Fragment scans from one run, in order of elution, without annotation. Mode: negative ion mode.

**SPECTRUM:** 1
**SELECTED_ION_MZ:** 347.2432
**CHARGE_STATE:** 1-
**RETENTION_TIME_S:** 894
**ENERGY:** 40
"59.014","100"
"252.289","38"
"80.976","31"
"323.221","31"
"101.111","31"

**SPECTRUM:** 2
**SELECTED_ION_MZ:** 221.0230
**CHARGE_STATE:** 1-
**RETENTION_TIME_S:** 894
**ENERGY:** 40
"221.024","100"
"89.002","10"
"203.014","4"
"177.017","3"
"146.028","3"
"177.929","3"
"102.093","3"

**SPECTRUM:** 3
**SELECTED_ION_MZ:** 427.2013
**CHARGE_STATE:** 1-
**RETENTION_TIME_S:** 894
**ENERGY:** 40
"182.979","100"
"168.963","50"
"427.200","33"
"395.177","18"
"154.948","18"
"411.172","10"
"236.765","7"

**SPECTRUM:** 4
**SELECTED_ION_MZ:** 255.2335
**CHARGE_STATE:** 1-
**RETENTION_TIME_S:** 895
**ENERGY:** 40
"255.234","100"
"101.138","1"

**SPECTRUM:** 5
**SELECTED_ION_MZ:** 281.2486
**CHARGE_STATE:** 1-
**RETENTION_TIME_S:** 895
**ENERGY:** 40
"281.249","100"
"70.312","1"

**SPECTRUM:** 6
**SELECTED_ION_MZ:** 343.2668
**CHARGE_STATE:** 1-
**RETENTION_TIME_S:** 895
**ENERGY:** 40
"177.904","100"
"99.926","52"
"115.921","48"
"176.896","40"
"302.293","37"
"209.142","26"
"176.933","26"
"126.961","20"
"116.054","19"

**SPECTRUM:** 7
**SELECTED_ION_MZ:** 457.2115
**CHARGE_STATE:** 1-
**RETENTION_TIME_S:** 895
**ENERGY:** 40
"281.249","100"
"457.211","72"
"59.014","54"
"398.199","6"
"152.997","5"
"386.200","4"
"302.293","4"
"78.959","4"
"90.934","4"
"89.926","4"
"64.939","3"
"69.940","3"

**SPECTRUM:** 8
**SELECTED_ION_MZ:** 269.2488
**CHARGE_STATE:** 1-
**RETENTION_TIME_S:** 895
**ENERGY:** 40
"269.250","100"
"129.911","1"

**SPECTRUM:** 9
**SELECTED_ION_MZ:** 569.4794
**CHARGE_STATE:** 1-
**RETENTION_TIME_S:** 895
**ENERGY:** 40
"281.249","100"
"152.996","29"
"78.959","17"
"128.056","8"
"200.989","8"
"511.452","8"

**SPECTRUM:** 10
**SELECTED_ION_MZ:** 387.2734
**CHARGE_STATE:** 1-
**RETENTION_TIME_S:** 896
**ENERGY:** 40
"105.018","100"
"281.249","79"
"282.254","9"
"104.021","9"
"116.929","5"
"143.037","5"
"302.305","4"
"343.142","4"
"172.956","3"
"302.271","3"
"60.030","2"
"72.089","2"
"326.263","2"
"101.868","2"

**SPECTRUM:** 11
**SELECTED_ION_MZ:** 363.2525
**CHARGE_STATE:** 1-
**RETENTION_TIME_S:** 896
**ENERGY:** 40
"281.249","100"
"363.253","28"
"59.014","17"
"281.323","2"
"302.275","1"

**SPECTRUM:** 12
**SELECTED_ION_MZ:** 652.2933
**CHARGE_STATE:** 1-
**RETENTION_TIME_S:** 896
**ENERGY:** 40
"115.921","100"
"130.945","58"
"281.250","18"
"100.934","7"
"638.430","6"
"282.255","4"
"152.997","4"
"283.265","4"
"109.953","3"
"70.085","3"
"90.028","3"

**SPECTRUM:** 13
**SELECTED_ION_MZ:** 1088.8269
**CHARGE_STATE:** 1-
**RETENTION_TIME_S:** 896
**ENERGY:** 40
"281.249","100"
"792.556","61"
"303.234","44"
"302.291","9"
"78.959","7"
"506.326","3"
"842.190","3"
"332.201","3"
"612.297","3"
"373.693","3"
"151.186","3"
"289.984","3"

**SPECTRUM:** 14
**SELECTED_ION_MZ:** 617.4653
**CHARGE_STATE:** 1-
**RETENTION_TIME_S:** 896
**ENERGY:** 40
"281.249","100"
"281.175","1"

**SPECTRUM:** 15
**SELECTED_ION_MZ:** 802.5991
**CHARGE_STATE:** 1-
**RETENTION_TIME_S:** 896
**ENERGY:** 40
"281.249","100"
"506.326","56"
"78.959","9"
"224.070","3"
"168.043","2"
"152.997","1"

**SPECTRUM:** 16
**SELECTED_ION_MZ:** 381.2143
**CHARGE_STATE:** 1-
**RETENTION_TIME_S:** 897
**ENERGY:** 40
"116.929","100"
"59.014","60"
"99.926","58"
"115.921","34"
"363.151","18"
"302.295","7"
"321.193","7"
"365.130","6"
"210.957","5"
"77.022","4"
"281.249","4"
"294.170","2"
"100.004","2"
"100.934","2"

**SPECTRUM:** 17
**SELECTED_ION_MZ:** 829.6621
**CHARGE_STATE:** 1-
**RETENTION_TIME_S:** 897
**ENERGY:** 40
"281.249","100"
"547.403","3"
"302.305","2"
"303.182","1"
"281.176","1"
"282.252","1"

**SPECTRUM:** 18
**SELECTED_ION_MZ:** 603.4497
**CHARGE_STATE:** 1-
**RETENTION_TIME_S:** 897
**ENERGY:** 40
"281.249","100"
"302.299","5"
"356.162","1"
"178.018","1"
"281.171","1"

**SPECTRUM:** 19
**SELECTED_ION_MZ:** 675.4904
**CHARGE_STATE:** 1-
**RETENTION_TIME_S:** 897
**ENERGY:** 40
"281.249","100"
"302.280","6"
"623.695","2"
"312.361","2"
"441.537","2"
"129.902","2"

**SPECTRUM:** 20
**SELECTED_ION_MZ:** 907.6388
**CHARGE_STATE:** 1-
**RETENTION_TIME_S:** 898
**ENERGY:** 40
"381.160","100"
"625.382","79"
"363.149","30"
"281.249","10"
"365.129","9"
"210.956","5"
"115.921","4"
"625.499","4"
"607.365","2"
"113.897","2"
"624.832","2"
"126.873","2"
"873.533","2"
"158.070","2"
"266.309","2"
"101.932","2"
"85.059","2"

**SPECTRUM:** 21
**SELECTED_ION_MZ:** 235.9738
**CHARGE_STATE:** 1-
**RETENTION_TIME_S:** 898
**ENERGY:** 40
"59.014","100"
"191.984","8"
"235.976","5"
"60.017","2"
"208.952","2"
"206.161","1"
"107.928","1"

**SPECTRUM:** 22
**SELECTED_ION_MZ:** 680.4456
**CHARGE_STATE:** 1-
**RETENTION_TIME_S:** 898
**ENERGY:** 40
"680.446","100"
"281.249","71"
"282.253","17"
"59.014","17"
"302.271","11"
"302.312","9"
"125.032","5"

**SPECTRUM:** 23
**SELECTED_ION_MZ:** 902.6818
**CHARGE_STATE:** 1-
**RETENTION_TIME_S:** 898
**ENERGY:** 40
"902.682","100"
"281.249","80"
"282.253","14"
"302.308","13"
"283.266","5"
"737.265","5"
"78.959","4"
"493.016","4"
"154.960","4"
"171.013","4"
"86.965","4"

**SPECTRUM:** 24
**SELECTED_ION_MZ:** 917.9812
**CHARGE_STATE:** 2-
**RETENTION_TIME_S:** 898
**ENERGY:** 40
"917.980","100"
"290.089","29"
"1544.888","16"
"1545.872","12"
"126.056","8"
"154.052","7"
"142.051","6"
"283.266","5"
"1546.883","4"
"556.979","4"
"152.997","4"
"138.055","3"
"146.237","3"
"854.821","3"
"458.516","3"
"569.468","3"
"149.121","2"

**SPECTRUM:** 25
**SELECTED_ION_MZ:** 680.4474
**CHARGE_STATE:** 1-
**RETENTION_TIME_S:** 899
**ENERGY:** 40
"680.447","100"
"281.249","88"
"282.252","17"
"59.014","14"
"307.174","8"
"395.827","8"
"305.678","7"
"108.874","7"

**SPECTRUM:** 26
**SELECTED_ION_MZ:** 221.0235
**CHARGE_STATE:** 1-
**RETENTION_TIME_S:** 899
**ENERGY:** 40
"221.024","100"
"89.003","10"
"203.013","3"
"87.007","3"
"177.017","2"
"107.013","2"
"172.945","2"
"147.919","2"

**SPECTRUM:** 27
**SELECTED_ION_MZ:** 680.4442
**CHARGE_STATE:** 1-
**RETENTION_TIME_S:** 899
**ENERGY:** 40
"680.445","100"
"281.250","69"
"59.014","11"
"282.254","11"
"199.041","8"
"320.187","8"
"78.959","8"
"165.994","7"
"452.466","7"
"163.046","7"

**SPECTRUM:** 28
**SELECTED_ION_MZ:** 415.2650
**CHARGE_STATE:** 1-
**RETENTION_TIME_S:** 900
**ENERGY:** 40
"133.010","100"
"281.249","92"
"132.014","16"
"282.253","15"
"170.961","9"
"302.305","6"
"156.945","4"
"204.803","4"
"168.964","4"
"119.861","4"
"191.022","3"

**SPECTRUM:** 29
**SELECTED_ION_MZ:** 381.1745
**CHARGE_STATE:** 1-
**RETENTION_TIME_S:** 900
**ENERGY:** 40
"116.929","100"
"381.174","83"
"99.926","62"
"115.921","35"
"59.014","18"
"363.150","6"
"100.934","3"
"321.194","2"
"369.175","2"
"117.929","2"
"365.130","2"
"337.185","2"
"100.927","1"
"116.953","1"

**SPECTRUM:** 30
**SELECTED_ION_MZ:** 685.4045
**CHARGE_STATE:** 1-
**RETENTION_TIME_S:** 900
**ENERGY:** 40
"381.160","100"
"625.382","46"
"363.152","31"
"331.266","12"
"365.129","9"
"441.127","9"
"302.279","8"
"423.117","7"
"210.955","6"
"495.885","5"
"281.252","5"

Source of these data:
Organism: Mus musculus
MS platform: Thermo Q Exactive HF hybrid Orbitrap
Genotype: wild type
Strain: C57 (wild-type control for Shank3b)
Material: anterior cingulate cortex
This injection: sample source: Anterior Cingulate Cortex; treatment: WT; chromatography: Reversed phase; Thermo Hypersil GOLD aQ (100 x 2.1mm,1.9um)
Title: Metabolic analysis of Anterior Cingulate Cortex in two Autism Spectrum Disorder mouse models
